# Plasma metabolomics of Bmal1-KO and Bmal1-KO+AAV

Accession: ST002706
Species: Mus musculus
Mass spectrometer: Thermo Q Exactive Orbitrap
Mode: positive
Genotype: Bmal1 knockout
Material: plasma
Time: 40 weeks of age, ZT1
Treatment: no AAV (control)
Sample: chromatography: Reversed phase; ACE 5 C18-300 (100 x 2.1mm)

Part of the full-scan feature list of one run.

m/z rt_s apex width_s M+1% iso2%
134.117 81 1.4e6 3 6 -
262.128 81 2.6e6 3 12 2
141.066 83 3.9e6 3 6 -
189.123 84 3.1e6 3 9 1
130.086 84 1.3e7 3 6 1
146.117 85 1.9e7 3 7 -
148.042 85 3.1e6 5 6 6
189.086 85 2.4e6 3 8 -
211.068 85 1.4e6 3 7 -
115.050 86 3.8e6 3 8 -
133.059 86 2.2e6 4 - -
265.111 87 4.5e6 4 13 4
259.092 87 3.3e6 3 11 2
113.035 90 9.4e6 3 5 2
150.058 90 2.8e8 3 5 5
133.032 90 4.9e7 3 5 4
104.053 90 1.8e7 3 5 5
172.040 90 6.4e6 3 - -
102.055 90 1.9e6 3 4 -
269.073 91 2.7e6 3 - -
152.070 91 1.2e6 3 10 -
199.068 92 1.0e6 2 7 -
177.086 92 2.0e6 4 7 -
267.058 94 2.2e6 4 9 1
245.076 95 3.8e6 3 10 1
229.118 95 1.7e6 4 10 1
146.092 103 1.0e7 3 6 -
141.066 103 1.1e6 3 7 -
244.092 104 6.5e6 3 10 2
123.055 104 1.8e7 3 7 1
112.051 104 6.7e6 3 4 28
141.958 104 1.8e6 54 - -
87.044 113 2.4e6 4 4 -
140.068 115 1.9e6 11 5 -
130.050 117 2.5e7 3 6 1
231.083 117 4.8e6 3 9 -
152.031 117 2.7e6 3 6 -
169.035 118 7.4e7 4 5 1
337.063 118 1.3e6 3 12 -
191.017 118 1.3e6 3 6 -
185.030 119 3.1e6 4 5 -
150.054 121 1.1e6 3 9 -
168.065 121 2.6e6 3 - -
139.050 126 1.2e6 3 8 -
155.081 129 1.8e6 3 8 -
159.969 130 1.1e6 53 - -
204.979 135 1.0e6 5 - -
149.018 136 2.3e6 4 - -
127.036 136 1.4e7 4 4 1
262.012 136 1.3e6 3 - -
233.059 136 1.2e6 3 9 -
87.044 136 2.3e7 3 5 -
133.033 136 3.4e6 3 - -
105.055 136 2.7e6 3 5 1
176.051 136 2.4e6 3 14 -
154.083 139 7.6e6 4 7 -
133.099 139 1.7e6 4 - -
132.102 140 4.0e8 4 7 -
86.097 140 6.5e7 4 6 -
112.051 140 2.0e6 5 - -
134.105 140 1.5e6 4 - -
250.079 140 1.6e6 5 - -
154.047 144 1.4e6 4 - -
101.024 146 2.7e7 4 5 1
141.015 146 5.7e6 4 4 1
119.034 146 1.5e6 4 5 -
127.036 149 2.4e6 4 4 -
79.018 155 1.0e6 10 - -
142.164 156 4.6e7 3 6 1
141.158 156 5.2e6 3 - -
96.159 156 4.0e6 3 6 -
160.132 156 1.1e6 6 - -
133.099 157 2.5e6 5 - -
154.083 157 1.3e7 5 - -
132.102 157 6.6e8 5 6 -
86.097 157 9.3e7 5 6 -
138.122 158 2.1e7 5 - -
91.113 158 2.8e6 5 - -
134.105 158 2.3e6 6 6 -
132.144 160 1.2e6 1 - -
132.141 161 1.1e6 1 - -
79.018 164 1.1e6 219 - -
90.526 168 1.0e6 52 - -
294.154 172 2.3e6 5 14 2
113.035 181 9.7e6 4 4 3
140.068 181 2.0e6 22 - -
267.058 181 3.8e6 4 9 2
245.076 181 2.7e6 5 10 2
162.058 186 1.1e6 5 - -
88.024 187 1.0e6 47 - -
294.154 190 3.8e6 6 13 2
160.133 191 6.9e6 7 8 -
140.034 191 1.2e6 4 7 -
177.087 198 1.5e6 1 - -
141.958 211 2.0e6 204 - -
158.961 211 1.7e6 286 - -
142.096 213 1.3e6 5 - -
182.081 213 2.3e8 5 10 1
165.054 213 3.9e7 5 10 -
136.075 213 1.8e7 5 8 -
188.101 213 1.6e7 5 4 -
204.062 213 1.1e7 5 10 1
123.044 213 4.7e6 5 7 -
119.049 213 3.2e6 5 7 -
171.074 213 2.3e6 5 5 -
147.044 213 2.0e6 5 10 5
220.036 213 1.6e6 5 10 7
140.068 215 2.3e6 11 6 -
159.969 222 1.2e6 193 - -
88.024 254 1.1e6 162 - -
146.081 273 4.4e6 6 7 1
168.063 273 2.4e6 6 6 1
204.122 290 5.4e7 11 10 1
153.066 315 2.3e6 7 7 -
140.068 316 1.6e6 53 5 -
175.047 334 2.6e6 10 8 -
153.065 334 2.2e6 10 7 2
229.154 361 2.4e6 3 11 1
247.128 361 1.1e6 3 11 2
202.180 363 1.6e7 3 12 1
178.053 372 1.3e6 3 6 4
99.531 375 1.0e6 40 - -
279.100 377 1.4e6 3 11 4
90.526 378 2.0e6 31 - -
83.061 378 1.4e6 1 - -
188.068 378 1.5e7 3 10 -
126.101 378 1.0e7 3 2 -
103.054 378 3.5e6 3 10 -
210.050 378 1.2e6 3 - -
166.086 379 7.0e8 3 10 1
120.081 379 1.8e8 3 9 -
172.106 379 4.7e7 3 3 -
149.059 379 9.1e6 3 11 -
131.049 379 5.1e6 3 9 -
171.102 379 1.9e6 3 - -
107.049 379 1.6e6 3 6 -
83.061 379 1.3e6 1 - -
267.133 381 1.9e6 2 17 -
140.068 383 1.6e6 28 6 -
328.138 385 1.3e6 3 16 3
128.107 387 2.1e6 3 7 -
209.091 393 3.0e6 3 12 -
245.149 400 1.4e6 2 12 1
127.050 401 3.8e6 3 6 1
220.117 401 1.1e7 2 10 1
242.099 401 1.7e6 2 - -
262.164 402 1.1e6 2 13 -
218.138 404 9.2e6 2 11 -
146.117 408 1.0e6 3 7 -
311.123 424 1.1e6 3 15 2
160.096 428 5.6e6 3 8 1
297.144 430 1.3e6 3 15 2
114.091 431 3.4e6 3 8 -
261.144 438 1.1e6 2 12 2
192.068 445 9.9e5 3 8 5
160.096 447 2.6e6 3 7 1
232.154 449 5.5e6 2 12 1
261.144 449 6.6e6 3 12 2
302.195 451 3.0e6 2 16 2
111.020 452 1.1e6 1 - -
232.154 454 3.1e7 2 12 1
140.068 466 1.7e6 12 5 -
230.097 467 9.5e6 3 12 -
118.086 467 5.3e6 28 7 -
246.071 467 2.0e6 3 15 10
208.115 467 3.3e8 2 15 1
191.089 467 1.4e8 2 13 1
207.109 467 4.3e6 2 - -
162.110 467 3.5e6 2 9 -
147.066 467 2.9e6 2 8 -
83.061 467 1.9e6 5 - -
134.093 467 1.5e6 2 - -
132.077 467 1.4e6 2 - -
147.099 467 1.4e6 2 10 -
144.080 467 1.4e6 2 - -
205.097 467 2.9e8 2 12 -
188.070 467 1.4e8 2 12 1
412.205 467 4.3e6 2 30 7
146.060 467 3.2e6 2 - -
159.091 467 3.1e6 2 - -
415.223 467 2.5e6 2 29 8
190.083 467 2.0e6 2 - -
119.071 467 1.7e6 2 - -
117.056 467 1.0e6 2 7 -
227.078 468 8.3e6 3 12 -
409.186 468 2.0e6 2 29 5
130.065 468 2.0e6 2 - -
118.065 468 1.8e6 2 - -
132.081 468 1.1e6 2 - -
243.052 468 1.9e6 3 15 -
140.068 469 1.7e6 19 - -
290.159 470 2.5e6 2 14 2
111.020 471 1.5e6 2 - -
99.513 471 1.2e6 2 - -
295.128 475 3.0e6 2 15 2
129.055 478 1.7e6 2 7 -
228.062 479 1.1e6 3 12 -
146.060 479 1.1e6 3 - -
338.086 483 5.7e6 2 17 3
379.202 483 3.6e6 4 42 -
198.106 484 4.0e7 2 8 1
180.065 487 2.1e7 2 10 1
105.034 487 8.8e6 2 8 -
202.047 488 1.7e6 2 10 -
160.133 489 7.7e6 2 8 -
114.128 489 1.5e6 2 10 -
246.169 489 1.1e6 2 12 -
176.037 490 2.4e6 3 6 5
134.060 495 4.7e6 4 9 -
132.044 496 1.5e6 3 8 -
133.052 496 1.1e6 3 - -
265.096 496 1.3e6 2 17 2
220.115 497 5.2e6 2 14 1
246.169 497 4.9e6 2 12 1
217.097 497 5.5e6 2 13 1
340.102 497 4.0e6 2 17 3
167.106 501 1.2e6 2 11 -
174.112 506 4.0e6 3 8 1
128.107 506 1.5e6 2 8 -
132.102 506 1.2e6 3 6 -
194.081 508 2.9e7 2 11 1
216.062 508 2.5e6 2 10 1
76.040 508 1.1e6 3 3 -
137.132 513 1.0e6 4 11 -
174.112 515 1.4e6 3 7 -
211.144 515 9.8e5 2 12 -
192.065 518 1.5e6 3 11 -
174.112 522 5.6e6 3 9 1
134.045 522 1.3e7 2 4 1
116.034 522 1.2e6 2 5 -
256.078 522 1.7e6 2 10 -
178.034 522 1.2e6 2 6 -
99.531 526 1.5e6 225 - -
208.096 538 1.9e6 3 12 1
163.132 538 3.1e6 3 9 1
185.114 538 1.5e6 3 9 -
90.526 539 2.2e6 316 - -
111.020 539 1.1e6 2 - -
452.736 541 1.4e6 3 52 -
233.091 543 1.3e6 3 14 -
260.185 547 2.9e6 3 14 2
208.096 554 8.3e6 3 12 1
270.169 562 1.9e6 3 15 2
206.081 565 2.9e6 3 12 1
171.149 571 2.3e6 3 9 -
131.049 573 6.5e6 3 10 -
206.081 573 4.1e6 3 12 1
614.344 576 3.4e6 3 70 -
146.060 595 2.4e6 3 11 -
176.070 602 1.2e6 3 11 -
173.539 610 1.1e6 3 19 -
182.081 610 1.3e8 3 10 1
165.054 610 2.0e7 3 9 1
136.075 610 1.1e7 3 8 -
304.114 610 1.1e7 2 15 2
226.070 610 5.3e6 2 11 2
123.044 610 2.7e6 3 8 -
119.049 610 2.1e6 3 9 -
147.044 610 1.2e6 3 10 6
320.088 610 1.1e6 2 14 7
162.031 610 1.0e6 3 16 -
180.065 611 6.3e6 3 9 -
244.190 642 1.2e6 3 14 1
190.086 643 5.9e6 3 12 1
130.065 643 1.7e6 3 10 -
140.068 647 1.6e6 80 5 -
347.221 648 2.4e6 3 23 3
246.242 657 3.5e6 3 15 1
132.102 663 5.3e6 3 6 -
130.086 663 1.1e7 3 6 -
176.091 663 1.6e6 3 8 -
163.111 678 3.6e6 3 12 -
228.195 689 1.4e6 13 14 -
250.177 689 1.1e6 12 14 -
158.154 690 6.2e6 3 10 -
288.119 694 7.7e6 4 15 -
575.232 694 3.3e6 2 33 7
131.049 694 1.7e6 3 - -
165.542 694 1.3e6 3 - -
310.101 694 1.2e6 2 18 -
166.086 695 2.8e8 3 10 1
120.081 695 7.1e7 3 9 -
164.070 695 1.2e7 3 9 -
210.075 695 8.3e6 3 12 1
149.059 695 2.6e6 3 - -
103.054 695 1.6e6 3 10 -
167.083 695 1.2e6 3 - -
83.061 695 5.2e6 5 5 -
146.060 695 1.7e6 3 10 -
614.243 695 1.2e6 3 33 7
249.086 695 3.6e7 3 13 1
327.130 695 1.0e7 3 17 3
305.148 695 3.5e6 2 19 3
205.096 696 4.2e7 3 12 1
188.070 696 2.0e7 3 12 1
159.091 696 3.2e6 3 10 -
231.076 696 1.9e6 2 13 -
130.065 696 1.4e6 3 9 -
90.526 699 1.7e6 91 - -
306.263 708 1.5e6 3 17 2
94.045 708 1.5e6 92 - -
102.034 717 4.0e6 89 - -
274.273 727 1.7e7 3 18 2
99.531 727 1.0e6 98 - -
230.247 730 1.3e6 3 15 1
409.161 731 1.1e6 3 24 4
387.179 732 1.2e6 3 25 4
171.138 740 1.7e6 4 12 -
153.127 740 1.1e6 4 10 -
603.291 758 1.0e6 3 30 -
140.068 759 1.6e6 88 5 -
398.240 760 1.7e6 3 22 3
376.258 760 6.8e6 3 24 3
393.285 760 1.2e7 3 24 3
468.307 762 2.3e6 3 25 4
235.132 764 1.2e6 5 15 -
179.106 765 1.5e6 3 12 -
518.323 767 3.9e6 4 29 6
542.322 768 2.1e6 3 31 8
295.189 773 1.6e6 3 19 2
494.323 776 8.3e6 6 27 5
104.107 776 2.7e6 7 6 -
516.305 776 1.4e6 6 26 -
478.292 779 3.8e6 3 25 5
502.291 781 4.0e6 3 28 6
526.291 782 4.5e6 3 29 6
542.320 786 3.5e6 4 29 -
279.646 787 1.4e6 3 31 -
520.338 787 5.8e7 3 29 5
544.338 788 1.7e7 3 32 6
568.337 788 1.1e7 3 33 7
478.291 789 1.9e7 3 26 5
526.291 789 1.2e7 3 30 6
250.118 789 1.1e6 3 13 -
502.291 789 1.6e7 3 27 5
111.039 790 1.2e6 95 - -
482.323 792 2.2e6 4 26 5
104.107 792 2.2e6 2 5 -
590.320 793 2.2e6 2 34 7
303.646 794 9.9e5 2 35 -
568.338 794 4.4e7 3 33 7
291.646 795 1.0e6 3 28 -
566.320 795 1.5e6 4 31 -
544.338 795 7.1e7 3 31 6
520.338 796 2.5e8 4 29 5
542.320 796 4.9e6 7 30 -
279.646 797 2.5e6 6 - -
183.080 799 1.8e6 3 14 -
302.304 800 1.7e6 3 20 -
199.169 801 1.3e6 4 12 -
104.107 805 2.7e6 12 6 -
102.034 805 2.7e6 22 - -
118.086 805 3.3e6 23 6 -
546.354 809 1.6e6 4 32 6
570.354 809 1.9e6 3 31 7
195.101 812 2.3e7 3 12 1
167.070 812 3.1e6 3 10 -
496.338 812 4.3e7 4 27 5
518.320 812 4.4e6 5 26 -
454.291 814 7.0e6 3 24 4
546.354 817 1.0e7 4 31 6
568.336 817 1.8e6 4 31 -
104.107 820 2.4e6 7 - -
518.320 823 6.1e6 9 28 -
199.169 823 1.4e6 5 - -
570.353 823 1.0e6 3 35 7
496.338 823 2.7e8 4 27 5
991.670 823 1.7e7 3 54 16
522.353 826 7.8e6 4 28 6
480.308 826 3.2e6 3 28 5
104.107 831 2.3e6 6 - -
522.354 835 7.5e7 4 29 5
544.335 837 4.1e6 7 29 -
204.138 837 1.3e6 3 15 -
482.359 839 1.4e6 5 27 4
104.107 840 2.2e6 23 - -
221.153 842 5.5e6 3 15 1
165.091 842 2.1e6 3 10 -
243.135 842 1.9e6 3 15 2
238.179 842 1.7e6 3 16 -
102.034 842 1.8e6 52 - -
303.231 842 1.1e6 3 21 3
548.369 851 3.9e6 3 32 6
510.354 857 4.4e6 4 28 5
294.205 858 1.2e6 3 19 2
235.168 859 1.9e6 3 17 -
118.086 865 3.2e6 55 - -
482.323 877 4.6e6 3 26 5
546.351 880 2.6e6 5 29 6
524.369 880 1.5e7 5 29 5
140.068 887 1.1e6 7 - -
758.567 887 2.3e6 11 48 -
786.598 887 1.9e6 10 49 -
760.581 887 1.1e6 10 43 12
369.350 888 6.6e6 74 30 4
104.107 888 1.9e6 3 5 -
313.142 889 2.1e6 2 21 3
482.404 889 1.3e6 5 29 6
279.158 889 4.8e6 4 18 2
149.023 889 3.9e6 4 9 1
